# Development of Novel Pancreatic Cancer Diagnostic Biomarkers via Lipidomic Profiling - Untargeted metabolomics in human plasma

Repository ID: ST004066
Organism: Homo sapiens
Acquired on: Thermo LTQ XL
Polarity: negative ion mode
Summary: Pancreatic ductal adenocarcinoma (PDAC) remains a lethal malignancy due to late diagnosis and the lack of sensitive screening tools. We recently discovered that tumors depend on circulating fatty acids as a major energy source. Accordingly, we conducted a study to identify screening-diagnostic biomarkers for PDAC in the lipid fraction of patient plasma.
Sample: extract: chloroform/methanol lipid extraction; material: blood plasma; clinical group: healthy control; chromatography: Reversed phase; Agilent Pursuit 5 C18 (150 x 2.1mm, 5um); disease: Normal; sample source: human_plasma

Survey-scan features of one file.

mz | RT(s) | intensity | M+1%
566.3 | 258 | 1.1e6 | 28
297.2 | 258 | 1.8e5 | -
478.3 | 258 | 8.6e4 | -
634.3 | 258 | 6.5e4 | -
556.3 | 258 | 5.8e4 | -
145.1 | 259 | 3.9e4 | -
301.2 | 260 | 2.0e5 | -
313.3 | 260 | 6.1e4 | -
271.2 | 261 | 5.1e5 | 17
277.2 | 263 | 1.1e5 | -
103.0 | 264 | 1.3e5 | -
130.0 | 264 | 4.4e4 | -
524.3 | 264 | 1.7e5 | -
465.3 | 264 | 1.1e5 | -
436.3 | 264 | 1.0e5 | -
175.0 | 264 | 5.7e4 | -
187.1 | 264 | 4.9e4 | -
173.1 | 267 | 8.9e4 | -
554.3 | 268 | 1.3e5 | -
297.2 | 268 | 5.4e4 | -
360.3 | 268 | 6.4e4 | -
238.9 | 268 | 5.5e4 | -
181.0 | 269 | 2.3e5 | -
249.0 | 269 | 2.2e5 | -
316.9 | 269 | 9.4e4 | -
526.3 | 270 | 7.8e4 | -
327.2 | 272 | 2.9e6 | 25
363.2 | 272 | 4.4e5 | 23
395.2 | 272 | 2.9e5 | 26
283.2 | 272 | 1.6e5 | -
479.4 | 272 | 1.4e5 | -
659.5 | 272 | 1.3e5 | -
735.6 | 272 | 8.8e4 | -
303.2 | 276 | 3.1e5 | 22
316.9 | 276 | 7.0e4 | -
349.3 | 277 | 6.5e5 | 21
351.3 | 277 | 2.1e5 | -
359.3 | 278 | 3.8e5 | -
493.4 | 278 | 7.5e4 | -
313.3 | 279 | 1.2e5 | -
279.2 | 279 | 1.2e6 | 20
299.3 | 279 | 2.0e5 | -
327.3 | 279 | 1.4e5 | -
325.2 | 279 | 1.3e5 | -
363.2 | 280 | 1.9e5 | -
568.4 | 281 | 1.3e6 | 28
329.2 | 281 | 2.0e5 | -
480.3 | 281 | 2.0e5 | -
744.4 | 282 | 1.1e5 | -
636.3 | 282 | 7.3e4 | -
145.1 | 284 | 4.2e4 | -
159.1 | 284 | 3.9e4 | -
465.3 | 285 | 2.8e5 | 28
173.1 | 285 | 1.0e5 | -
493.4 | 285 | 4.8e4 | -
213.0 | 285 | 4.6e4 | -
201.1 | 285 | 4.0e4 | -
229.2 | 287 | 2.9e4 | -
187.1 | 288 | 4.7e4 | -
507.4 | 288 | 5.7e4 | -
157.0 | 289 | 3.2e4 | -
170.9 | 289 | 3.1e4 | -
238.9 | 289 | 4.8e4 | -
130.0 | 289 | 3.9e4 | -
299.3 | 290 | 1.6e5 | -
255.2 | 294 | 7.0e5 | 15
249.0 | 294 | 3.7e5 | -
316.9 | 294 | 1.9e5 | -
355.3 | 294 | 1.7e5 | -
301.2 | 294 | 1.6e5 | -
313.3 | 294 | 8.8e4 | -
297.2 | 294 | 7.4e4 | -
353.3 | 294 | 6.1e4 | -
384.9 | 294 | 5.3e4 | -
521.4 | 297 | 6.5e4 | -
317.2 | 298 | 1.3e5 | -
281.2 | 299 | 2.3e6 | 19
113.0 | 299 | 1.6e6 | -
327.3 | 299 | 3.8e5 | 17
341.3 | 299 | 1.7e5 | -
331.3 | 299 | 1.6e5 | -
369.3 | 299 | 1.5e5 | -
563.5 | 299 | 1.1e5 | -
383.4 | 299 | 9.5e4 | -
139.0 | 299 | 7.4e4 | -
349.2 | 299 | 5.8e4 | -
181.0 | 300 | 3.7e5 | -
297.2 | 300 | 1.6e5 | -
344.3 | 300 | 1.1e5 | -
397.4 | 300 | 1.1e5 | -
334.3 | 301 | 1.4e5 | -
395.3 | 301 | 6.7e4 | -
393.3 | 303 | 1.9e5 | -
201.1 | 303 | 4.7e4 | -
187.1 | 305 | 5.7e4 | -
103.0 | 307 | 1.3e5 | -
306.9 | 307 | 4.3e4 | -
377.3 | 308 | 6.2e5 | 22
387.3 | 308 | 3.5e5 | 24
379.3 | 308 | 1.9e5 | -
404.3 | 308 | 1.5e5 | -
564.3 | 308 | 7.9e5 | 35
346.2 | 308 | 7.3e5 | 18
238.9 | 308 | 8.4e4 | -
130.0 | 308 | 5.5e4 | -
170.9 | 310 | 4.0e4 | -
409.3 | 313 | 7.0e4 | -
411.4 | 315 | 3.1e4 | -
658.5 | 319 | 6.1e4 | -
145.1 | 319 | 4.2e4 | -
131.1 | 319 | 2.4e4 | -
173.1 | 320 | 1.1e5 | -
187.1 | 320 | 5.4e4 | -
201.1 | 320 | 4.0e4 | -
229.2 | 320 | 3.4e4 | -
169.0 | 320 | 3.4e4 | -
257.2 | 320 | 2.6e4 | -
159.1 | 321 | 4.0e4 | -
157.0 | 321 | 3.3e4 | -
215.2 | 321 | 2.8e4 | -
243.2 | 321 | 2.7e4 | -
491.3 | 323 | 5.3e4 | -
283.3 | 328 | 3.7e5 | 19
329.3 | 328 | 7.5e4 | -
319.2 | 328 | 5.2e4 | -
397.4 | 328 | 4.9e4 | -
411.4 | 328 | 4.3e4 | -
341.3 | 328 | 2.9e4 | -
383.4 | 328 | 5.7e4 | -
355.3 | 328 | 5.4e4 | -
370.3 | 328 | 5.3e4 | -
367.2 | 328 | 4.0e4 | -
372.3 | 330 | 1.7e5 | -
374.3 | 330 | 5.4e4 | -
139.0 | 331 | 6.3e4 | -
353.3 | 331 | 3.5e4 | -
215.2 | 332 | 3.9e4 | -
293.2 | 333 | 4.6e4 | -
271.2 | 333 | 3.3e4 | -
157.0 | 333 | 3.3e4 | -
173.1 | 333 | 1.3e5 | -
187.1 | 333 | 7.4e4 | -
145.1 | 333 | 4.7e4 | -
243.2 | 333 | 4.0e4 | -
130.0 | 333 | 3.6e4 | -
201.1 | 335 | 6.1e4 | -
159.1 | 335 | 4.5e4 | -
229.2 | 335 | 5.1e4 | -
257.2 | 335 | 3.9e4 | -
285.2 | 338 | 2.9e4 | -
369.3 | 338 | 7.0e4 | -
299.3 | 338 | 3.2e4 | -
337.3 | 339 | 4.7e4 | -
885.5 | 340 | 9.2e4 | 47
91.0 | 343 | 3.0e4 | -
213.0 | 349 | 4.8e4 | -
686.5 | 351 | 2.7e4 | -
187.1 | 354 | 4.8e4 | -
131.1 | 355 | 2.0e4 | -
285.2 | 355 | 1.9e4 | -
130.0 | 362 | 4.5e4 | -
105.0 | 366 | 2.6e4 | -
316.9 | 367 | 7.2e4 | -
729.6 | 367 | 3.9e4 | -
238.9 | 367 | 3.5e4 | -
384.9 | 367 | 2.8e4 | -
306.9 | 367 | 2.2e4 | -
170.9 | 367 | 2.1e4 | -
719.5 | 373 | 1.2e5 | 37
653.6 | 375 | 5.1e4 | 45
643.6 | 375 | 2.9e4 | -
745.5 | 380 | 1.5e5 | 42
813.5 | 380 | 1.7e4 | -
103.0 | 386 | 5.0e4 | -
157.0 | 386 | 3.1e4 | -
239.0 | 386 | 2.5e4 | -
131.1 | 386 | 2.0e4 | -
243.2 | 386 | 1.7e4 | -
316.9 | 389 | 5.1e4 | -
257.2 | 390 | 1.6e4 | -
384.9 | 390 | 1.5e4 | -
733.5 | 394 | 4.7e4 | 45
744.6 | 400 | 1.9e4 | -
800.5 | 401 | 2.4e4 | -
129.0 | 404 | 1.3e4 | -
824.5 | 405 | 9.3e4 | 53
233.2 | 405 | 1.2e4 | -
155.0 | 406 | 3.6e4 | -
169.0 | 406 | 3.6e4 | -
138.0 | 406 | 2.5e4 | -
111.0 | 407 | 1.3e4 | -
826.6 | 411 | 2.2e4 | -
800.5 | 411 | 1.7e4 | -
815.5 | 412 | 1.9e4 | -
747.6 | 416 | 3.9e5 | 43
91.0 | 417 | 2.7e4 | -
850.6 | 422 | 1.1e5 | 52
773.6 | 426 | 2.3e4 | -
776.5 | 428 | 1.8e4 | -
239.1 | 428 | 1.1e4 | -
201.1 | 428 | 9.7e3 | -
582.5 | 429 | 2.0e4 | -
826.6 | 433 | 1.4e5 | 50
103.0 | 436 | 3.5e4 | -
852.6 | 436 | 1.5e4 | -
749.6 | 436 | 1.2e4 | -
129.0 | 441 | 3.0e4 | -
802.6 | 441 | 2.0e5 | 45
145.8 | 441 | 8.4e3 | -
746.5 | 448 | 1.2e4 | -
250.1 | 449 | 6.9e4 | 14
828.6 | 449 | 6.0e4 | 54
138.0 | 452 | 1.8e4 | -
239.1 | 452 | 1.6e4 | -
131.1 | 453 | 1.3e4 | -
852.6 | 454 | 2.9e4 | -
810.6 | 454 | 1.7e4 | -
115.2 | 454 | 1.3e4 | -
111.0 | 457 | 2.5e4 | -
187.1 | 457 | 1.9e4 | -
201.1 | 457 | 1.4e4 | -
722.5 | 459 | 9.0e4 | 42
469.3 | 460 | 3.9e4 | -
113.0 | 460 | 2.1e6 | -
127.0 | 460 | 3.3e4 | -
141.0 | 460 | 2.0e4 | -
395.4 | 460 | 1.9e4 | -
409.4 | 460 | 1.8e4 | -
495.3 | 461 | 5.9e4 | -
113.0 | 463 | 2.6e6 | 3
748.5 | 463 | 1.1e5 | 47
103.0 | 466 | 2.9e4 | -
181.0 | 466 | 9.8e4 | -
130.0 | 466 | 6.7e4 | -
698.5 | 466 | 2.7e4 | -
139.0 | 466 | 2.3e4 | -
249.0 | 467 | 9.1e4 | -
157.0 | 467 | 7.1e4 | -
187.1 | 467 | 2.7e4 | -
581.5 | 467 | 2.5e4 | -
293.2 | 467 | 2.2e4 | -
241.1 | 467 | 2.0e4 | -
201.1 | 467 | 1.8e4 | -
786.6 | 467 | 1.7e4 | -
159.1 | 468 | 1.7e4 | -
812.6 | 470 | 2.7e4 | 49
816.6 | 472 | 1.3e4 | -
239.1 | 473 | 1.4e4 | -
775.6 | 475 | 1.1e5 | 43
838.6 | 475 | 1.5e4 | -
115.2 | 475 | 1.3e4 | -
233.2 | 476 | 1.1e4 | -
878.6 | 478 | 4.9e4 | 51
778.6 | 478 | 3.2e4 | 46
804.6 | 485 | 1.8e5 | 49
854.6 | 493 | 9.0e4 | 49
239.1 | 497 | 1.2e4 | -
201.1 | 497 | 1.0e4 | -
250.1 | 498 | 6.3e4 | 17
131.1 | 498 | 1.1e4 | -
830.6 | 503 | 1.4e5 | 50
111.0 | 503 | 2.6e4 | -
115.2 | 503 | 1.0e4 | -
129.0 | 506 | 3.2e4 | -
103.0 | 506 | 3.2e4 | -
91.0 | 506 | 1.9e4 | -
219.0 | 514 | 1.3e4 | -
215.2 | 519 | 1.1e4 | -
130.0 | 520 | 1.6e4 | -
750.5 | 524 | 2.3e4 | -
856.6 | 528 | 3.1e4 | 52
129.0 | 531 | 1.5e4 | -
138.0 | 531 | 2.1e4 | -
229.2 | 538 | 1.4e4 | -
130.0 | 539 | 2.6e4 | -
159.1 | 539 | 2.1e4 | -
384.9 | 539 | 1.3e4 | -
201.1 | 541 | 1.8e4 | -
170.9 | 543 | 1.4e4 | -
249.0 | 544 | 1.2e5 | -
316.9 | 544 | 4.6e4 | -
239.0 | 544 | 2.4e4 | -
175.0 | 544 | 2.1e4 | -
215.2 | 544 | 1.2e4 | -
131.1 | 545 | 1.4e4 | -
219.0 | 548 | 1.2e4 | -
803.6 | 549 | 3.6e4 | 47
219.0 | 556 | 1.3e4 | -
832.6 | 564 | 4.0e4 | 42
129.0 | 564 | 2.0e4 | -
829.6 | 564 | 1.9e4 | -
111.0 | 564 | 1.9e4 | -
127.0 | 564 | 1.1e4 | -
856.7 | 566 | 2.1e4 | -
855.7 | 569 | 3.8e4 | -
157.0 | 578 | 2.9e4 | -
159.1 | 581 | 2.4e4 | -
170.9 | 584 | 2.2e4 | -
242.9 | 586 | 1.6e4 | -
105.0 | 588 | 2.2e4 | -
113.0 | 589 | 6.5e5 | -
103.0 | 589 | 7.2e4 | -
243.0 | 610 | 1.5e4 | -
201.1 | 612 | 2.3e4 | -
249.0 | 631 | 1.9e5 | -
181.0 | 631 | 1.6e5 | -
316.9 | 631 | 8.5e4 | -
130.0 | 631 | 5.0e4 | -
238.9 | 631 | 4.5e4 | -
384.9 | 631 | 2.9e4 | -
306.9 | 631 | 2.8e4 | -
243.0 | 631 | 2.4e4 | -
229.2 | 631 | 2.0e4 | -
227.0 | 636 | 2.1e4 | -
175.0 | 637 | 3.8e4 | -
831.7 | 646 | 3.9e4 | 54
859.7 | 646 | 1.2e4 | -
857.7 | 650 | 7.2e4 | 52
111.0 | 651 | 2.3e4 | -
129.0 | 651 | 1.8e4 | -
127.0 | 651 | 1.5e4 | -
91.0 | 651 | 1.3e4 | -
233.2 | 651 | 1.0e4 | -
229.2 | 661 | 1.6e4 | -
173.1 | 662 | 5.7e4 | -
145.1 | 662 | 2.6e4 | -
215.2 | 662 | 1.5e4 | -
692.6 | 676 | 3.2e4 | -
666.6 | 676 | 2.5e4 | -
159.1 | 690 | 2.1e4 | -
157.0 | 695 | 2.3e4 | -
201.1 | 710 | 2.3e4 | -
159.1 | 710 | 2.0e4 | -
845.7 | 710 | 1.8e4 | -
229.2 | 710 | 1.7e4 | -
240.9 | 739 | 1.9e4 | -
384.9 | 743 | 4.1e4 | -
159.1 | 745 | 1.6e4 | -
201.1 | 760 | 1.9e4 | -
229.2 | 771 | 1.7e4 | -
187.1 | 782 | 3.0e4 | -
145.1 | 782 | 2.3e4 | -
157.0 | 782 | 2.3e4 | -
159.1 | 782 | 2.3e4 | -
138.0 | 782 | 1.9e4 | -
201.1 | 784 | 2.1e4 | -
159.1 | 797 | 1.8e4 | -
694.6 | 812 | 2.8e4 | -
145.1 | 826 | 2.1e4 | -
240.9 | 842 | 2.0e4 | -
159.1 | 847 | 1.8e4 | -
240.9 | 869 | 2.0e4 | -
138.0 | 869 | 2.0e4 | -
145.1 | 869 | 1.9e4 | -
201.1 | 894 | 2.0e4 | -
240.9 | 897 | 1.9e4 | -
187.1 | 914 | 3.0e4 | -
138.0 | 926 | 1.8e4 | -
145.1 | 938 | 2.3e4 | -
159.1 | 947 | 2.2e4 | -
119.9 | 1027 | 4.7e4 | -
139.0 | 1027 | 2.6e4 | -
147.0 | 1028 | 8.1e4 | -
238.9 | 1045 | 1.2e5 | -
240.9 | 1045 | 3.4e4 | -
384.9 | 1049 | 1.2e5 | -
306.9 | 1049 | 7.6e4 | -
170.9 | 1049 | 6.8e4 | -
105.0 | 1049 | 5.9e4 | -
249.0 | 1051 | 5.4e5 | -
316.9 | 1051 | 2.9e5 | -
362.9 | 1051 | 8.9e4 | -
378.9 | 1054 | 8.3e4 | -
227.0 | 1056 | 4.0e5 | -
310.9 | 1056 | 1.8e5 | -
295.0 | 1056 | 1.6e5 | -
159.0 | 1056 | 6.3e5 | 12
216.9 | 1056 | 8.2e4 | -
288.9 | 1057 | 1.8e5 | -
148.9 | 1057 | 9.2e4 | -
273.0 | 1057 | 8.9e4 | -
304.9 | 1059 | 1.0e5 | -
232.9 | 1062 | 1.0e5 | -
191.9 | 1062 | 8.1e4 | -
129.0 | 1062 | 6.6e4 | -
378.9 | 1062 | 6.4e4 | -
91.0 | 1067 | 1.8e5 | -
127.0 | 1067 | 5.5e4 | -
119.9 | 1075 | 1.1e5 | -
344.0 | 1081 | 6.5e4 | -
91.0 | 1087 | 6.3e5 | -
147.0 | 1087 | 2.0e5 | -
169.0 | 1087 | 7.5e4 | -
97.0 | 1087 | 7.5e4 | -
97.0 | 1095 | 6.6e4 | -
91.0 | 1118 | 5.6e5 | -
306.9 | 1118 | 9.7e4 | -
89.0 | 1140 | 6.1e4 | -
91.0 | 1143 | 3.5e5 | -
306.9 | 1148 | 7.2e4 | -
232.9 | 1148 | 5.8e4 | -
91.0 | 1150 | 7.7e5 | -
91.0 | 1157 | 4.4e5 | -
378.9 | 1157 | 6.3e4 | -
91.0 | 1167 | 7.3e5 | -
378.9 | 1167 | 6.7e4 | -
89.0 | 1168 | 8.0e4 | -
91.0 | 1174 | 5.4e5 | -
147.0 | 1174 | 6.0e4 | -
91.0 | 1182 | 9.9e5 | -
157.0 | 1183 | 4.8e4 | -
89.0 | 1189 | 6.5e4 | -
157.0 | 1189 | 5.2e4 | -
306.9 | 1193 | 5.4e4 | -
